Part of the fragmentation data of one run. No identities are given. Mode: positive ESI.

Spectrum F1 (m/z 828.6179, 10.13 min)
125.096 2
209.153 2
247.167 3
265.184 5
307.256 2
319.232 5
349.233 2
389.297 2
407.317 3
425.305 2
443.313 5
461.324 57
475.384 2
479.336 7
617.509 2
707.522 3
725.547 7
743.536 22
761.563 29
775.617 2
811.607 4
828.622 100

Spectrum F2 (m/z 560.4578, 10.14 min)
71.087 12
87.043 3
109.103 15
140.113 9
149.131 4
241.213 11
313.267 13
525.460 59
542.416 39
542.453 26
542.470 89
543.452 17
560.458 100

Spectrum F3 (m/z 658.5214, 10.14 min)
105.070 5
356.308 2
358.310 24
359.314 24
375.329 5
375.354 3
376.339 9
384.326 12
385.327 18
401.355 7
402.358 9
411.355 2
497.380 5
590.484 3
622.542 5
640.586 100
641.614 3
658.524 6

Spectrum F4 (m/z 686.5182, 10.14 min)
69.072 3
105.070 6
262.252 11
358.331 3
359.323 8
384.318 6
385.324 24
385.343 3
386.338 48
387.324 7
387.343 24
401.347 9
401.367 11
402.352 9
403.354 7
403.379 9
404.369 19
668.520 7
668.573 19
668.616 100
669.617 23
669.640 6

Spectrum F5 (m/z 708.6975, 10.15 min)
364.358 2
381.383 19
450.406 7
528.440 2
645.622 49
645.653 11
654.559 2
663.645 35
691.535 2
705.595 100

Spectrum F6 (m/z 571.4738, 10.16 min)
107.048 10
147.088 2
182.083 2
280.262 3
411.359 100
536.469 23
553.482 12

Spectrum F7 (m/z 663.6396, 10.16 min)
100.112 5
364.358 7
381.381 39
645.625 100
663.635 43

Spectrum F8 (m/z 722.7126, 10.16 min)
100.116 4
117.140 5
161.141 4
364.347 3
364.364 24
381.388 78
425.322 5
645.583 4
645.624 100
645.667 26
663.605 6
663.636 76
687.549 3
705.465 4
705.519 6
705.631 20

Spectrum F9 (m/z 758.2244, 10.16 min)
74.099 15
102.128 12
181.119 8
281.058 30
317.243 16
341.019 36
355.073 17
359.315 17
381.388 23
401.348 42
413.384 24
503.089 7
578.513 14
681.606 8
687.506 16
722.578 12
723.563 16
723.578 48
723.603 76
723.648 100
740.567 57
758.217 57

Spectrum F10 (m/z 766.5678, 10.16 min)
86.097 6
87.046 5
97.028 4
99.077 4
123.115 4
125.135 4
139.116 3
147.072 6
151.109 7
231.145 6
279.220 7
339.287 11
389.413 5
407.433 13
423.348 11
437.335 8
451.346 9
481.363 12
551.474 9
569.475 100
587.463 13
587.530 6

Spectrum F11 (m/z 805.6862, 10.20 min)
69.071 4
81.070 3
83.088 10
121.066 29
123.119 3
135.076 5
135.117 2
139.150 9
165.173 7
203.177 2
229.159 3
231.175 3
269.190 3
275.269 7
397.348 100
409.348 95
805.694 4

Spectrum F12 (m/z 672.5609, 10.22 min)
165.090 57
181.126 12
217.129 21
345.208 13
372.317 14
373.330 41
384.321 14
385.333 13
402.352 14
427.356 22
429.359 8
429.376 30
531.462 25
582.523 17
600.534 11
600.560 18
609.492 100
618.540 33
636.631 20
637.546 24
654.588 84
672.568 9

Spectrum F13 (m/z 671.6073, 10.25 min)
105.070 4
347.311 3
355.304 4
372.324 24
372.349 2
384.331 15
389.349 12
401.359 19
581.529 3
581.539 4
635.583 6
653.600 100
671.597 22

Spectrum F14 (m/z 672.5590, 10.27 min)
165.091 25
181.125 5
282.276 5
372.321 12
373.326 15
384.327 11
390.364 9
401.363 4
427.359 7
429.375 20
563.484 4
600.562 8
609.487 36
618.556 4
636.582 26
636.604 5
636.631 10
637.513 7
637.549 6
654.527 8
654.592 100
672.563 4

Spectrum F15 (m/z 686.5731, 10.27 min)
105.070 5
165.090 2
201.170 2
368.297 5
384.326 11
385.337 10
386.311 2
386.344 37
387.344 20
401.359 3
402.359 9
403.364 10
404.384 9
427.368 3
429.381 3
609.467 4
609.496 12
650.576 7
668.613 100
669.622 18
669.683 2
686.582 9

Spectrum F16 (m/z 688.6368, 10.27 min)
105.070 3
117.073 2
144.063 5
358.321 5
372.322 28
384.320 23
386.334 7
389.354 18
401.356 15
508.475 9
526.477 7
635.521 2
653.593 100
653.640 4
670.495 4
670.594 4
670.621 4
670.643 2
671.593 9
671.617 22
671.649 8
688.628 29

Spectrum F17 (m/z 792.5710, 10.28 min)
109.102 2
245.182 1
395.369 10
463.390 2
493.272 3
521.316 1
639.570 5
667.627 5
703.661 2
707.554 1
711.585 3
721.578 3
724.598 19
739.604 4
757.551 17
773.522 22
773.572 11
774.618 4
775.524 3
775.558 1
775.587 12
792.562 100

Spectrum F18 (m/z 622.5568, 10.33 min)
81.068 35
82.068 9
95.085 8
105.070 21
111.113 5
149.137 6
425.395 11
586.529 100
587.434 94
604.532 25
605.461 51
622.563 13

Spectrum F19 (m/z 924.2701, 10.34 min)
147.067 6
207.034 7
221.083 4
223.062 10
267.000 7
281.049 30
297.078 7
341.015 29
341.052 3
355.071 100
371.102 89
415.033 5
429.088 80
445.122 55
503.111 15
519.137 11
628.201 9
646.218 4
651.141 3
889.228 31
889.736 4
924.258 72

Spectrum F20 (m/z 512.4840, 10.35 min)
43.059 5
57.075 8
80.051 12
80.057 3
81.069 9
83.091 12
85.101 5
95.082 14
99.120 3
101.058 3
102.128 100
107.082 4
109.101 10
109.110 5
111.120 4
121.067 50
122.099 8
149.133 4
175.110 9
411.352 23
411.381 18
494.484 31

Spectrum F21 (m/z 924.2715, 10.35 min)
147.064 6
207.035 6
221.084 6
223.066 14
266.998 12
281.050 28
297.084 13
341.014 25
341.031 3
355.068 100
371.099 92
415.037 12
429.091 69
445.118 57
489.057 5
503.099 17
519.120 5
519.141 8
577.117 5
628.206 6
889.234 43
924.283 40

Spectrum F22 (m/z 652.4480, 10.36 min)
100.118 6
135.117 4
183.142 8
279.231 5
339.298 15
353.269 7
439.196 28
495.266 78
515.436 7
551.317 18
551.333 39
589.499 6
607.395 100
607.438 6
617.318 25
617.464 6
617.488 8
617.509 39
617.539 12
634.562 8
635.541 10
652.449 85

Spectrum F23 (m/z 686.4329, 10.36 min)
80.051 20
105.072 4
356.303 4
384.328 8
385.330 16
386.342 24
387.349 25
401.348 9
402.361 13
403.371 15
404.370 8
439.200 7
495.244 3
495.262 5
551.323 8
607.392 4
607.418 4
668.616 100
669.631 16
686.432 10

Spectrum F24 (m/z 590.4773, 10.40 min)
71.088 1
89.060 2
101.063 1
129.056 5
155.068 2
159.120 1
173.083 4
201.109 2
203.180 1
247.204 7
291.226 2
291.236 1
373.189 14
395.370 10
395.401 1
572.469 2
573.280 17
573.311 6
573.390 6
573.416 1
573.521 2
590.469 100

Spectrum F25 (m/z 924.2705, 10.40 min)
73.050 5
184.075 31
266.993 18
281.055 18
281.067 6
341.016 33
355.073 100
371.097 69
429.090 40
445.095 10
445.113 10
445.133 10
567.176 12
646.190 14
646.221 25
646.256 3
782.553 39
924.269 42

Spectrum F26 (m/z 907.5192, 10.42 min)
398.386 2
541.219 4
569.188 23
569.217 31
597.195 9
597.213 3
628.214 12
628.243 4
629.227 67
847.502 6
890.700 3
907.523 100

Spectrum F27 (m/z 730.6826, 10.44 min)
105.070 3
355.298 2
384.326 23
386.342 39
401.353 20
403.369 20
667.612 100
668.612 8
685.623 38
707.606 24
730.680 13

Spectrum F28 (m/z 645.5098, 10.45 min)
306.131 3
362.190 5
418.245 17
418.268 11
474.311 74
530.373 64
586.432 100
627.580 3
645.516 15

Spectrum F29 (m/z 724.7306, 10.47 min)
100.113 4
364.357 4
366.374 4
381.383 14
383.399 16
647.643 100
665.652 76
666.666 2

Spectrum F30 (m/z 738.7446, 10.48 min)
74.098 5
100.112 3
366.371 3
366.383 2
381.392 4
647.642 100
665.607 2
665.648 63
665.697 8
685.595 4
736.485 3
736.517 10
736.551 12
736.598 3

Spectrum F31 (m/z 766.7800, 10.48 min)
102.128 100
381.385 11
381.403 5
382.388 5
383.402 11
647.635 34
647.664 40
648.636 20
649.609 8
649.641 26
649.666 27
665.661 74
665.710 6
666.652 14
667.630 16
667.668 37
707.580 6
708.592 13
708.620 29
738.601 6
748.555 11
749.475 4

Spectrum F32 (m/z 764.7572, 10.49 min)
364.364 3
366.377 4
381.383 10
383.400 18
647.640 100
648.626 2
648.682 3
665.655 69
666.664 3
701.559 3
707.596 6
746.548 3

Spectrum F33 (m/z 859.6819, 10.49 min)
116.968 4
195.036 30
241.214 3
366.377 2
381.384 9
383.395 7
647.641 90
665.646 100

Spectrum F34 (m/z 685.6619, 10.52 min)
105.071 9
117.070 2
131.087 3
355.299 6
367.301 3
383.399 2
384.326 48
386.341 66
401.352 32
403.368 32
667.610 100
668.609 2

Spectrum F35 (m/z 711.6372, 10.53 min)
100.112 3
364.371 3
365.363 3
366.375 3
367.375 2
381.386 9
382.390 13
383.402 7
384.400 9
401.357 3
412.360 2
429.384 3
630.638 3
647.650 9
647.693 3
648.645 100
666.658 64
693.629 12

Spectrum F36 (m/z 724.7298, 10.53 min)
100.113 3
366.375 6
381.386 16
382.392 2
383.401 17
647.642 100
648.653 7
665.653 65

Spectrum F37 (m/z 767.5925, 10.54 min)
102.129 11
103.134 2
105.069 6
131.087 11
355.286 5
384.322 41
386.345 100
387.348 7
401.347 12
403.382 7
649.644 8
666.649 25
667.574 6
667.627 19
667.651 9
707.577 9
707.595 7
707.622 17
709.608 3
767.585 43

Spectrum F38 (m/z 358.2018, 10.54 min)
46.070 38
80.052 64
105.073 4
341.098 100

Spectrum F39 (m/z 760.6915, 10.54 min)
337.288 2
355.304 4
384.328 32
386.345 2
401.354 31
665.595 100
683.587 13
683.617 10
684.619 3
701.609 51
760.697 12

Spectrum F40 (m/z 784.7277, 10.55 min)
100.114 8
131.089 2
355.286 4
355.301 7
384.329 51
386.342 26
397.359 4
401.338 5
401.354 7
401.371 7
403.365 17
491.417 4
604.544 3
665.594 27
667.576 26
667.615 100
685.609 21
685.635 18
685.655 8
749.600 4
784.731 52

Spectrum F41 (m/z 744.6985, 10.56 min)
283.223 4
311.254 8
339.290 5
355.297 2
384.329 18
386.340 32
401.350 16
403.365 10
547.459 4
547.475 8
547.504 2
667.610 100
681.591 5
685.617 40

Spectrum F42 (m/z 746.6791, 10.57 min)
355.301 3
384.325 34
387.348 2
401.355 32
402.356 3
404.367 2
665.601 100
666.605 2
669.617 8
683.578 6
683.610 16
687.626 3
687.651 2
693.632 4
701.617 56
736.500 3
736.541 11
746.676 8

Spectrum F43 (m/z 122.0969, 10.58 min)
41.040 2
42.040 1
51.026 4
53.040 7
63.023 1
65.040 7
66.048 3
67.042 1
77.039 36
78.035 4
79.054 42
80.050 4
81.070 5
91.046 2
91.055 1
92.048 4
94.065 3
104.053 3
106.065 36
107.072 23
120.080 12
122.095 100

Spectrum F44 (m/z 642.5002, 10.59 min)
80.051 8
178.160 2
276.233 35
318.281 37
327.294 2
339.236 3
343.197 4
360.323 77
381.285 8
521.415 6
563.455 100
563.495 8
606.570 3
642.506 4

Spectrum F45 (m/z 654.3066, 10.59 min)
107.050 10
133.066 8
145.064 10
147.083 4
163.074 21
175.069 6
189.090 10
276.235 16
295.132 9
318.280 9
318.288 9
325.137 9
341.308 4
360.330 4
381.272 5
383.278 6
399.350 8
619.531 10
619.553 4
637.272 6
637.541 12
654.305 100

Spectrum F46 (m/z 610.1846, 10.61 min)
57.072 3
73.050 11
107.048 3
109.102 8
147.068 21
149.050 4
207.033 9
221.082 12
265.023 3
265.251 5
267.002 39
277.228 5
281.054 31
310.313 11
334.235 6
355.071 100
400.977 48
407.359 17
415.026 4
489.049 7
592.528 51
610.178 62

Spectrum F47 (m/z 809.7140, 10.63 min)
83.084 3
97.064 2
215.180 3
271.208 3
275.286 3
355.300 6
355.315 4
367.302 2
381.344 4
384.325 40
399.359 56
401.346 9
411.360 100
412.366 3
665.596 9
665.625 2
701.600 4
724.593 8
724.621 12
809.705 11

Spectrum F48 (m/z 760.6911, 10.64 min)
355.300 3
367.301 2
384.330 29
395.368 7
401.353 32
663.494 2
665.596 89
683.618 23
701.621 49
702.630 4
723.602 100

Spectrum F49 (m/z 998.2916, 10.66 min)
221.087 10
223.063 14
264.262 7
266.998 8
281.049 30
282.280 23
341.012 27
341.039 10
355.072 87
359.024 10
371.101 100
415.047 10
429.089 78
445.123 51
503.111 38
554.512 35
593.153 8
663.579 15
963.251 46
981.836 28
981.869 18
998.301 100

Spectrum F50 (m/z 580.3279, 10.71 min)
46.069 3
83.087 4
262.260 10
278.276 7
290.253 17
294.277 24
308.245 7
337.266 15
562.511 38
562.531 9
563.496 14
580.335 100

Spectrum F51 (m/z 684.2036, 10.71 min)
207.032 10
221.081 16
341.010 21
381.383 13
382.384 11
384.330 21
384.402 11
385.328 34
401.357 24
402.358 13
429.076 14
429.102 21
648.620 34
648.649 29
648.683 9
649.520 14
666.566 12
666.602 100
666.651 18
667.612 20
679.557 28
679.574 26

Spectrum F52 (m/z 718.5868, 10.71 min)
355.299 4
367.296 2
384.325 38
401.352 32
538.510 5
556.523 7
665.596 100
683.603 26
701.616 51

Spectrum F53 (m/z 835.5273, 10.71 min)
105.070 2
131.088 4
145.101 2
353.291 2
355.306 10
367.292 5
384.308 13
384.331 36
401.355 16
401.376 2
520.510 5
665.584 17
665.639 6
718.611 3
750.544 100
750.602 3
751.548 4
835.532 8

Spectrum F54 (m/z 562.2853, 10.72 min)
83.054 8
113.060 10
129.052 12
155.071 18
173.081 59
217.099 12
310.281 15
345.146 23
345.159 4
399.208 13
545.234 34
545.255 100

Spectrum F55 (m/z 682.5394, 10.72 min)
100.114 5
361.283 3
364.358 6
365.363 7
381.382 18
382.388 26
628.636 3
637.628 2
644.578 4
645.628 2
646.632 100
664.642 29

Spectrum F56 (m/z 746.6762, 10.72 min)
276.269 9
355.300 3
384.326 34
385.332 2
401.351 28
665.596 100
666.607 3
669.628 5
683.607 21
687.634 2
693.639 3
701.617 50
746.679 7

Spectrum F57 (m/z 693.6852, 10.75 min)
100.112 4
366.372 5
381.380 3
383.400 16
392.390 5
409.415 20
658.573 2
675.484 3
675.670 100
693.680 36

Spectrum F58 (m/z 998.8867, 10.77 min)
384.326 21
401.354 14
663.576 5
665.592 70
681.586 3
681.605 7
683.595 7
683.632 3
766.559 7
963.779 3
963.828 14
963.878 4
981.857 100
981.947 3
982.868 7

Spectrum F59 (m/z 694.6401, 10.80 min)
100.115 5
109.061 3
175.150 2
282.258 6
384.401 7
413.377 100
676.683 44
676.719 10

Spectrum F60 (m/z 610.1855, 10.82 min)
73.048 11
147.065 10
207.033 3
221.083 29
266.998 37
281.050 30
326.963 7
341.015 2
355.069 100
371.100 3
400.985 19
415.032 7
577.118 3
610.178 48

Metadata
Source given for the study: unidentified soil organisms
Acquired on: TripleTOF 5600
Material: soil
Method: positive mode, TripleTOF 5600
Dataset: Nitrogen deposition soil samples
Tags: untargeted soil metabolomics
Accession: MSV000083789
